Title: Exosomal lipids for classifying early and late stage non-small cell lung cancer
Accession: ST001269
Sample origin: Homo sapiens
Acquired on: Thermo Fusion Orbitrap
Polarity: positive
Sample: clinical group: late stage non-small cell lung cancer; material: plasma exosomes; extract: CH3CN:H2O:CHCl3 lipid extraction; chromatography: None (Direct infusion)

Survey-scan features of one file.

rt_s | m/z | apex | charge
510 | 612.556 | 6.2e4 | -
510 | 835.758 | 5.4e4 | -
510 | 744.590 | 5.1e4 | -
510 | 1329.065 | 4.6e4 | -
510 | 770.606 | 4.5e4 | -
515 | 927.820 | 7.9e4 | -
515 | 891.821 | 7.0e4 | -
515 | 303.305 | 6.5e4 | -
515 | 769.711 | 6.4e4 | -
515 | 485.290 | 6.2e4 | -
515 | 729.591 | 5.9e4 | -
515 | 636.556 | 5.8e4 | -
542 | 909.786 | 8.1e4 | -
542 | 422.882 | 6.0e4 | -
542 | 185.117 | 5.9e4 | -
542 | 719.854 | 5.5e4 | -
542 | 429.089 | 4.6e4 | -
548 | 441.788 | 7.5e4 | -
548 | 300.700 | 6.2e4 | -
553 | 437.194 | 5.8e4 | -
553 | 301.141 | 5.8e4 | -
553 | 611.184 | 5.0e4 | -
558 | 668.870 | 6.8e4 | -
558 | 227.164 | 4.8e4 | -
558 | 736.857 | 4.7e4 | -
564 | 303.193 | 5.3e4 | -
564 | 769.711 | 4.2e4 | -
569 | 739.651 | 7.1e4 | -
569 | 686.200 | 6.6e4 | -
575 | 694.832 | 6.8e4 | -
575 | 194.147 | 5.8e4 | -
575 | 796.621 | 5.4e4 | -
580 | 216.923 | 8.6e4 | -
580 | 635.880 | 8.4e4 | -
580 | 777.123 | 7.0e4 | -
580 | 288.922 | 6.1e4 | -
580 | 601.192 | 5.9e4 | -
580 | 744.852 | 5.4e4 | -
596 | 905.836 | 3.3e5 | -
